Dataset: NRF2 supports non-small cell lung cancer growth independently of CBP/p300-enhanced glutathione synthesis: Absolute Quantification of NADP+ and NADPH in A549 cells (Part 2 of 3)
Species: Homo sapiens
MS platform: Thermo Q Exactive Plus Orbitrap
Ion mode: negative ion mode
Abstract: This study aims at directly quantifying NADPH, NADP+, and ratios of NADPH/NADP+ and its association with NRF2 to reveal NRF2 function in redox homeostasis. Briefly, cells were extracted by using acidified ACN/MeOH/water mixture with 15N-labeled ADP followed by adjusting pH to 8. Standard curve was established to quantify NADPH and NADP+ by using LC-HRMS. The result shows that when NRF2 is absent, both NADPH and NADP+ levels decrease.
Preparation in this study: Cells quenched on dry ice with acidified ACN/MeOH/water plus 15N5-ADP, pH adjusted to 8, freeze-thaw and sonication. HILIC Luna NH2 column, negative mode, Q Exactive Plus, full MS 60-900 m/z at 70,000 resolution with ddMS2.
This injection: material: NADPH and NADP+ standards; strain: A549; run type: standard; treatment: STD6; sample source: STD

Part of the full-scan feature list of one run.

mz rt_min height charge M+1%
714.934 2.35 2.6e4 - -
173.046 2.35 2.6e4 - -
155.947 2.35 1.2e6 - -
94.981 2.35 1.0e6 - -
554.371 2.35 3.7e4 - -
125.043 2.35 3.1e4 - -
223.029 2.35 2.9e4 - -
141.012 2.36 3.2e5 - -
216.967 2.36 3.1e4 - -
101.061 2.36 3.0e4 - -
71.039 2.36 2.9e4 - -
194.083 2.36 2.9e4 - -
216.980 2.36 5.1e4 - -
80.965 2.36 4.6e4 - -
204.026 2.36 3.8e4 - -
186.113 2.36 3.2e4 - -
65.015 2.38 1.1e6 - -
149.011 2.38 2.7e4 - -
464.015 2.38 6.3e4 - -
468.286 2.38 5.2e4 - -
172.966 2.38 4.2e4 - -
498.315 2.38 4.1e4 - -
577.949 2.38 2.8e4 - -
96.976 2.39 3.8e5 - -
141.012 2.39 3.5e5 - -
172.950 2.39 5.1e4 - -
236.105 2.39 4.0e4 - -
102.056 2.39 3.9e4 - -
238.990 2.39 3.8e4 - -
60.993 2.39 3.0e4 - -
175.043 2.40 1.2e6 - -
76.970 2.40 3.4e5 - -
512.331 2.40 6.8e4 - -
188.035 2.40 4.8e4 - -
209.154 2.40 3.2e4 - -
237.993 2.40 3.1e4 - -
172.096 2.40 1.8e5 - -
199.007 2.40 3.2e4 - -
242.166 2.41 2.7e4 - -
514.303 2.41 2.7e4 - -
172.098 2.42 6.9e4 - -
299.013 2.42 4.8e4 - -
235.083 2.43 3.0e4 - -
216.955 2.43 2.7e4 - -
157.994 2.43 2.6e4 - -
141.012 2.43 3.7e5 - -
210.932 2.43 1.6e5 - -
202.978 2.43 6.0e4 - -
186.113 2.43 3.1e4 - -
306.026 2.43 2.7e4 - -
188.952 2.43 2.7e4 - -
135.971 2.44 5.8e5 - -
76.970 2.44 3.2e5 - -
365.032 2.44 4.0e4 - -
236.166 2.44 3.3e4 - -
138.934 2.44 2.9e4 - -
96.977 2.44 4.3e5 - -
95.981 2.44 6.6e4 - -
217.036 2.44 4.0e4 - -
216.972 2.44 3.9e4 - -
155.947 2.45 1.3e6 - -
94.981 2.45 9.8e5 - -
419.281 2.45 6.7e4 - -
199.107 2.45 2.6e4 - -
172.081 2.47 1.7e5 - -
78.966 2.47 1.1e5 - -
435.276 2.47 2.9e4 - -
376.987 2.47 3.6e4 - -
494.302 2.47 3.4e4 - -
539.323 2.47 2.8e4 - -
126.997 2.48 2.8e4 - -
76.970 2.48 3.4e5 - -
97.976 2.48 3.3e4 - -
65.015 2.49 7.6e5 - -
135.971 2.49 5.7e5 - -
96.977 2.50 4.6e5 - -
172.081 2.50 1.7e5 - -
193.054 2.50 1.3e5 - -
202.978 2.50 4.7e4 - -
217.030 2.50 3.4e4 - -
176.949 2.50 3.4e4 - -
126.997 2.50 3.2e4 - -
173.962 2.50 3.0e4 - -
703.005 2.50 2.7e4 - -
175.043 2.51 1.3e6 - -
511.329 2.51 2.3e5 - -
236.185 2.51 3.7e4 - -
141.033 2.51 3.0e4 - -
155.947 2.52 1.6e6 - -
135.971 2.52 5.7e5 - -
179.056 2.52 1.0e5 - -
149.046 2.52 3.6e4 - -
138.934 2.52 3.1e4 - -
98.972 2.52 1.8e5 - -
80.965 2.52 4.8e4 - -
480.957 2.52 3.3e4 - -
221.155 2.52 2.7e4 - -
217.072 2.54 2.9e4 - -
174.985 2.54 3.6e4 - -
172.100 2.54 2.8e4 - -
172.081 2.55 1.6e5 - -
94.981 2.56 9.4e5 - -
141.012 2.56 3.5e5 - -
154.941 2.56 1.2e5 - -
172.951 2.56 6.2e4 - -
202.978 2.56 4.1e4 - -
155.947 2.57 1.5e6 - -
73.030 2.57 5.6e5 1 5
132.982 2.57 7.3e5 - -
96.977 2.57 4.2e5 - -
119.035 2.57 4.1e4 - -
65.015 2.58 7.0e5 - -
225.024 2.58 2.7e4 - -
156.998 2.58 4.1e4 - -
232.967 2.58 2.8e4 - -
135.971 2.59 5.4e5 - -
76.970 2.59 3.5e5 - -
175.043 2.60 1.2e6 - -
144.046 2.60 7.2e4 - -
172.965 2.60 5.6e4 - -
299.013 2.60 3.0e4 - -
160.008 2.60 3.0e4 - -
173.961 2.60 2.8e4 - -
96.977 2.61 4.8e5 - -
568.977 2.61 7.9e4 - -
173.046 2.61 4.5e4 - -
202.998 2.61 3.8e4 - -
115.077 2.61 3.2e4 - -
133.051 2.61 5.6e4 - -
202.977 2.61 3.6e4 - -
157.065 2.62 4.4e4 - -
142.996 2.62 3.9e4 - -
172.101 2.62 3.0e4 - -
199.007 2.62 2.9e4 - -
390.254 2.62 2.7e4 - -
216.973 2.64 3.0e4 - -
514.303 2.64 2.9e4 - -
155.947 2.64 1.5e6 - -
65.015 2.64 5.8e5 - -
99.007 2.64 3.2e5 - -
627.019 2.64 6.3e4 - -
503.006 2.64 4.9e4 - -
288.909 2.65 4.4e4 - -
141.030 2.65 4.4e4 - -
171.076 2.65 2.6e4 - -
306.026 2.66 3.1e4 - -
173.962 2.66 2.8e4 - -
94.981 2.66 1.0e6 - -
61.021 2.66 6.9e4 - -
172.966 2.66 6.3e4 - -
132.996 2.66 2.8e4 - -
172.081 2.67 1.5e5 - -
286.912 2.67 9.5e4 - -
172.950 2.67 7.0e4 - -
60.020 2.67 5.8e4 - -
202.978 2.67 3.9e4 - -
253.075 2.67 2.7e4 - -
96.977 2.67 4.0e5 - -
155.952 2.67 3.0e4 - -
299.014 2.68 3.2e4 - -
76.970 2.69 3.8e5 - -
175.043 2.70 1.2e6 - -
546.020 2.70 3.0e4 - -
143.108 2.70 2.6e4 - -
141.012 2.70 3.4e5 - -
202.978 2.70 3.6e4 - -
201.077 2.70 2.7e4 - -
84.951 2.71 3.2e4 - -
157.054 2.71 2.9e4 - -
216.979 2.72 4.3e4 - -
450.980 2.73 3.0e4 - -
195.051 2.73 1.1e5 - -
173.961 2.74 3.3e4 - -
703.005 2.74 2.9e4 - -
76.970 2.74 3.2e5 - -
217.027 2.74 4.0e4 - -
217.036 2.74 3.0e4 - -
494.302 2.75 3.3e4 - -
174.985 2.75 2.7e4 - -
135.971 2.76 4.4e5 - -
216.971 2.76 3.8e4 - -
141.012 2.76 3.5e5 - -
185.046 2.76 2.7e4 - -
172.081 2.77 1.3e5 - -
172.952 2.78 5.6e4 - -
73.030 2.78 4.9e5 - -
96.977 2.78 3.6e5 - -
94.981 2.79 1.0e6 - -
76.970 2.79 3.2e5 - -
172.082 2.79 1.2e5 - -
173.962 2.79 3.8e4 - -
65.015 2.80 5.5e5 - -
172.950 2.80 7.7e4 - -
217.995 2.80 2.8e4 - -
94.981 2.80 1.0e6 - -
216.980 2.80 3.8e4 - -
141.000 2.80 2.8e4 - -
193.054 2.81 1.1e5 - -
76.970 2.82 3.7e5 - -
216.974 2.82 3.4e4 - -
